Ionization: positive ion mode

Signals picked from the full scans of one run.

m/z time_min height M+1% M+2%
507.461 15.84 1.6e2 - -
454.424 15.84 1.4e2 48 -
424.370 15.84 1.4e2 - -
357.251 15.84 9.4e1 - -
704.681 15.84 5.6e1 - -
704.519 15.84 4.7e1 - -
217.106 15.84 4.1e1 - -
920.694 15.84 4.1e1 - -
624.622 15.85 1.5e2 - -
589.534 15.85 1.4e2 - -
623.606 15.85 1.0e2 - -
514.420 15.85 8.3e1 - -
313.231 15.85 5.7e1 - -
407.325 15.85 4.7e1 - -
464.407 15.86 1.4e2 - -
450.389 15.86 1.1e2 - -
463.388 15.86 1.0e2 - -
499.496 15.86 9.2e1 - -
543.433 15.86 9.1e1 - -
528.537 15.86 8.8e1 - -
500.504 15.86 8.3e1 - -
568.449 15.86 6.4e1 - -
710.620 15.86 5.3e1 - -
730.696 15.86 4.0e1 - -
603.547 15.86 1.4e2 - -
658.496 15.86 1.3e2 - -
514.512 15.86 8.2e1 - -
380.322 15.86 7.5e1 - -
446.358 15.86 6.4e1 - -
442.425 15.86 5.3e1 - -
621.586 15.87 1.1e2 - -
633.593 15.87 1.0e2 - -
513.402 15.87 8.8e1 - -
363.265 15.87 7.8e1 - -
499.380 15.87 7.7e1 - -
433.342 15.87 6.5e1 - -
381.312 15.87 3.5e1 - -
628.560 15.88 1.4e2 - -
664.650 15.88 1.1e2 - -
649.619 15.88 8.6e1 - -
583.574 15.88 8.0e1 - -
554.431 15.88 7.1e1 - -
367.302 15.88 5.0e1 - -
639.530 15.88 4.6e1 - -
732.700 15.88 3.9e1 - -
457.448 15.88 3.7e1 - -
640.565 15.89 1.1e2 - -
453.403 15.89 9.7e1 - -
631.587 15.89 8.3e1 - -
643.573 15.89 6.5e1 - -
659.497 15.89 6.4e1 - -
409.344 15.89 5.4e1 - -
365.281 15.89 5.3e1 - -
458.460 15.89 4.5e1 - -
744.557 15.89 4.3e1 - -
678.247 15.89 3.9e1 - -
406.335 15.89 3.9e1 - -
490.421 15.90 1.3e2 - -
541.539 15.90 1.2e2 - -
617.558 15.90 1.2e2 - -
658.608 15.90 1.1e2 - -
499.491 15.90 8.8e1 - -
357.257 15.90 8.7e1 - -
645.588 15.90 8.1e1 - -
690.662 15.90 7.8e1 - -
569.458 15.90 6.8e1 - -
533.365 15.90 6.4e1 - -
685.597 15.90 6.0e1 - -
489.330 15.90 6.0e1 - -
380.211 15.90 4.1e1 - -
601.529 15.91 1.2e2 - -
479.425 15.91 1.2e2 - -
638.643 15.91 1.0e2 - -
623.610 15.91 8.4e1 - -
439.391 15.91 6.8e1 - -
553.383 15.91 6.5e1 - -
486.381 15.91 5.8e1 - -
747.538 15.91 4.9e1 - -
458.352 15.91 4.8e1 - -
642.560 15.91 1.4e2 - -
465.404 15.91 1.2e2 - -
436.374 15.91 1.0e2 - -
643.552 15.91 8.6e1 - -
698.598 15.91 8.0e1 - -
661.623 15.91 7.8e1 - -
353.285 15.91 6.1e1 - -
141.958 15.91 4.7e1 - -
697.601 15.91 4.4e1 - -
145.960 15.91 4.2e1 - -
650.636 15.92 1.4e2 - -
621.592 15.92 1.1e2 - -
672.615 15.92 1.0e2 - -
678.657 15.92 8.6e1 - -
394.337 15.92 7.0e1 - -
624.510 15.92 6.2e1 - -
217.103 15.92 4.7e1 - -
790.568 15.92 4.6e1 - -
431.331 15.92 4.6e1 - -
511.387 15.92 4.4e1 - -
617.451 15.92 4.1e1 - -
644.459 15.92 3.9e1 - -
581.566 15.93 1.4e2 - -
684.594 15.93 1.0e2 - -
433.346 15.93 7.5e1 - -
368.305 15.93 5.1e1 - -
351.267 15.93 4.2e1 - -
382.329 15.93 3.8e1 - -
366.315 15.94 8.3e1 - -
474.390 15.94 8.0e1 - -
338.339 15.94 6.8e1 - -
625.631 15.94 6.3e1 - -
412.374 15.94 5.7e1 - -
420.351 15.94 5.2e1 - -
740.630 15.94 4.6e1 - -
707.460 15.94 4.5e1 - -
195.122 15.94 3.4e1 - -
656.566 15.95 1.5e2 - -
454.364 15.95 1.3e2 - -
502.425 15.95 1.2e2 - -
609.588 15.95 1.2e2 - -
674.633 15.95 1.2e2 - -
451.385 15.95 1.1e2 - -
517.433 15.95 1.0e2 - -
461.367 15.95 8.1e1 - -
460.365 15.95 7.3e1 - -
699.583 15.95 6.2e1 - -
619.427 15.95 6.0e1 - -
429.315 15.95 5.2e1 - -
472.363 15.95 4.9e1 - -
582.580 15.96 1.5e2 51 -
519.454 15.96 1.4e2 - -
514.422 15.96 9.3e1 - -
690.650 15.96 8.8e1 - -
411.354 15.96 8.4e1 - -
657.589 15.96 6.7e1 - -
409.349 15.96 6.5e1 - -
644.479 15.96 6.5e1 - -
653.546 15.96 6.2e1 - -
659.613 15.96 6.2e1 - -
399.299 15.96 6.0e1 - -
352.299 15.96 4.7e1 - -
624.609 15.97 1.5e2 - -
410.349 15.97 1.4e2 - -
610.606 15.97 1.3e2 - -
456.437 15.97 9.3e1 - -
542.548 15.97 9.1e1 - -
443.333 15.97 8.4e1 - -
540.418 15.97 7.6e1 - -
408.356 15.97 7.6e1 - -
469.450 15.97 7.1e1 - -
282.274 15.97 5.7e1 - -
407.330 15.97 5.6e1 - -
367.308 15.97 5.5e1 - -
349.280 15.97 4.9e1 - -
529.412 15.97 1.4e2 - -
595.582 15.97 1.2e2 - -
488.407 15.97 1.0e2 - -
485.480 15.97 6.2e1 - -
610.176 15.97 4.5e1 - -
490.425 15.98 1.4e2 - -
571.478 15.98 1.2e2 - -
664.643 15.98 1.2e2 - -
435.360 15.98 9.5e1 - -
670.600 15.98 9.4e1 - -
354.285 15.98 6.1e1 - -
659.488 15.98 6.0e1 - -
476.410 15.99 1.2e2 - -
450.391 15.99 1.2e2 - -
559.482 15.99 1.1e2 - -
527.415 15.99 9.6e1 - -
459.345 15.99 9.5e1 - -
391.284 15.99 8.5e1 - -
456.443 15.99 8.3e1 - -
501.396 15.99 7.7e1 - -
352.306 15.99 6.0e1 - -
415.294 15.99 5.9e1 - -
402.290 15.99 4.8e1 - -
744.550 15.99 4.6e1 - -
539.406 15.99 4.1e1 - -
432.340 15.99 3.9e1 - -
395.340 15.99 3.9e1 - -
728.517 15.99 3.8e1 - -
662.630 16.00 1.3e2 - -
626.548 16.00 1.2e2 - -
487.367 16.00 1.1e2 - -
513.412 16.00 9.5e1 - -
463.380 16.00 8.7e1 - -
461.375 16.00 8.5e1 - -
668.590 16.00 8.3e1 - -
425.367 16.00 8.0e1 - -
486.486 16.00 7.2e1 - -
541.424 16.00 7.0e1 - -
666.660 16.00 7.0e1 - -
385.289 16.00 6.6e1 - -
533.353 16.00 6.4e1 - -
141.963 16.00 5.8e1 - -
677.656 16.00 5.8e1 - -
471.461 16.00 4.5e1 - -
920.683 16.00 4.5e1 - -
445.320 16.01 1.5e2 - -
542.436 16.01 1.5e2 - -
573.501 16.01 1.0e2 - -
527.521 16.01 1.0e2 - -
499.497 16.01 7.8e1 - -
363.275 16.01 7.2e1 - -
616.445 16.01 7.2e1 - -
365.283 16.01 6.6e1 - -
243.885 16.01 6.3e1 - -
442.425 16.01 5.9e1 - -
726.645 16.01 5.5e1 - -
663.452 16.01 4.5e1 - -
628.561 16.02 1.4e2 - -
614.462 16.02 1.3e2 - -
545.471 16.02 1.2e2 - -
623.589 16.02 1.1e2 - -
379.299 16.02 9.0e1 - -
690.657 16.02 8.8e1 - -
146.983 16.02 7.3e1 - -
569.571 16.02 1.2e2 - -
468.375 16.02 9.1e1 - -
475.388 16.02 8.1e1 - -
421.341 16.02 7.6e1 - -
377.294 16.02 6.6e1 - -
433.351 16.02 6.6e1 - -
412.380 16.02 5.9e1 - -
399.291 16.02 5.7e1 - -
393.316 16.02 4.9e1 - -
718.689 16.02 4.7e1 - -
747.542 16.02 4.7e1 - -
446.369 16.02 4.6e1 - -
452.402 16.03 1.5e2 - -
507.454 16.03 1.5e2 - -
533.466 16.03 1.4e2 - -
443.325 16.03 8.7e1 - -
686.636 16.03 7.7e1 57 -
429.306 16.03 6.2e1 - -
472.373 16.03 5.4e1 - -
339.266 16.03 3.5e1 - -
619.573 16.04 1.4e2 - -
658.605 16.04 1.1e2 - -
463.387 16.04 1.1e2 - -
449.372 16.04 9.6e1 - -
503.420 16.04 9.2e1 - -
515.415 16.04 9.0e1 - -
338.337 16.04 6.0e1 - -
402.284 16.04 4.8e1 - -
378.308 16.04 4.3e1 - -
349.280 16.04 3.9e1 - -
629.554 16.05 1.0e2 - -
690.664 16.05 9.1e1 - -
688.641 16.05 8.8e1 - -
649.626 16.05 8.6e1 - -
182.963 16.05 8.2e1 - -
597.494 16.05 6.5e1 - -
500.507 16.05 6.1e1 - -
652.559 16.05 6.0e1 - -
584.603 16.05 5.2e1 - -
681.426 16.05 4.8e1 - -
678.237 16.05 4.2e1 - -
336.294 16.05 4.1e1 - -
461.274 16.05 3.9e1 - -
426.390 16.06 1.3e2 - -
505.440 16.06 1.2e2 - -
545.455 16.06 1.2e2 - -
453.398 16.06 1.0e2 - -
437.365 16.06 1.0e2 - -
682.612 16.06 7.2e1 - -
528.527 16.06 7.0e1 - -
540.428 16.06 7.0e1 - -
394.343 16.06 6.1e1 - -
704.685 16.06 5.9e1 - -
313.236 16.06 5.7e1 - -
355.287 16.06 5.4e1 - -
293.283 16.06 4.3e1 - -
465.403 16.07 1.1e2 - -
647.602 16.07 9.6e1 - -
448.370 16.07 9.1e1 - -
623.614 16.07 7.5e1 - -
141.984 16.07 5.2e1 - -
564.411 16.07 5.0e1 - -
195.122 16.07 3.9e1 - -
497.473 16.08 1.2e2 - -
423.342 16.08 1.0e2 - -
501.409 16.08 8.0e1 - -
583.583 16.08 7.9e1 - -
499.490 16.08 7.5e1 - -
415.291 16.08 7.2e1 - -
531.421 16.08 1.5e2 - -
589.534 16.08 1.5e2 - -
615.547 16.08 1.0e2 - -
696.621 16.08 6.7e1 - -
460.378 16.08 6.5e1 - -
584.591 16.08 6.3e1 - -
457.343 16.08 5.5e1 - -
471.346 16.08 5.1e1 - -
921.696 16.08 3.8e1 - -
398.362 16.08 3.7e1 - -
541.537 16.09 1.1e2 - -
654.580 16.09 9.9e1 - -
645.588 16.09 7.9e1 - -
486.496 16.09 5.3e1 - -
751.491 16.09 4.3e1 - -
670.586 16.10 1.1e2 - -
447.358 16.10 9.4e1 - -
377.299 16.10 7.7e1 - -
353.284 16.10 6.2e1 - -
611.507 16.10 5.7e1 - -
663.438 16.10 5.3e1 - -
313.232 16.10 4.5e1 - -
791.573 16.10 3.7e1 - -
587.510 16.11 1.1e2 - -
569.568 16.11 1.1e2 - -
450.396 16.11 1.1e2 - -
487.377 16.11 1.0e2 - -
651.626 16.11 9.6e1 - -
672.622 16.11 9.2e1 59 -
627.537 16.11 9.1e1 - -
380.317 16.11 8.0e1 - -
659.609 16.11 6.7e1 - -
429.317 16.11 5.3e1 - -
458.353 16.11 4.9e1 - -
419.327 16.11 4.6e1 - -
413.380 16.11 4.2e1 - -
610.168 16.11 4.0e1 - -
738.658 16.11 3.6e1 - -
644.584 16.12 1.3e2 - -
503.417 16.12 1.0e2 - -
489.399 16.12 9.9e1 - -
585.494 16.12 9.2e1 - -
435.355 16.12 9.1e1 - -
486.388 16.12 7.2e1 - -
394.337 16.12 7.1e1 - -
393.309 16.12 5.4e1 - -
617.454 16.12 4.3e1 - -
547.479 16.13 1.4e2 - -
624.620 16.13 1.4e2 - -
451.387 16.13 1.1e2 - -
545.464 16.13 1.1e2 - -
557.455 16.13 1.0e2 - -
436.376 16.13 9.7e1 - -
427.382 16.13 8.0e1 - -
443.325 16.13 7.9e1 - -
569.465 16.13 7.4e1 - -
149.025 16.13 5.7e1 - -
619.419 16.13 4.6e1 - -
442.341 16.13 4.4e1 - -
561.499 16.13 1.6e2 - -
423.349 16.13 1.1e2 - -
483.449 16.13 1.0e2 - -
469.441 16.13 7.9e1 - -
655.545 16.13 6.9e1 - -
486.483 16.13 6.0e1 - -
660.453 16.13 4.9e1 - -
702.522 16.14 1.2e2 59 -
664.651 16.14 1.2e2 - -
621.590 16.14 1.2e2 - -
678.656 16.14 1.1e2 - -
335.275 16.14 1.1e2 - -
574.406 16.14 8.1e1 - -
499.387 16.14 8.1e1 - -
583.476 16.14 7.5e1 - -
471.356 16.14 5.5e1 - -
392.308 16.14 4.9e1 - -
489.316 16.14 4.7e1 - -
284.908 16.14 4.3e1 - -
662.631 16.15 1.4e2 - -
603.543 16.15 1.4e2 - -
674.631 16.15 1.2e2 - -
439.386 16.15 9.1e1 - -
637.614 16.15 8.7e1 - -
433.346 16.15 7.7e1 - -
716.544 16.15 6.8e1 - -
665.644 16.15 6.1e1 - -
461.266 16.15 5.5e1 - -
691.660 16.15 5.4e1 - -
389.280 16.15 4.2e1 - -
612.632 16.15 4.0e1 - -
558.487 16.16 1.5e2 - -
685.513 16.16 1.5e2 - -
676.645 16.16 1.2e2 - -
541.544 16.16 9.2e1 - -
465.328 16.16 9.1e1 - -
448.376 16.16 9.0e1 - -
631.571 16.16 8.8e1 - -
696.612 16.16 7.4e1 - -
408.349 16.16 7.0e1 - -
457.345 16.16 6.9e1 - -
143.962 16.16 6.8e1 - -
625.624 16.16 6.4e1 - -
102.090 16.16 6.1e1 - -
729.603 16.16 5.0e1 - -
504.433 16.17 1.4e2 - -
660.620 16.17 1.4e2 47 -
497.469 16.17 1.2e2 - -
573.394 16.17 1.2e2 - -
555.552 16.17 1.2e2 - -
543.436 16.17 1.0e2 - -
443.332 16.17 9.2e1 - -
666.661 16.17 8.1e1 - -
421.345 16.17 7.7e1 - -
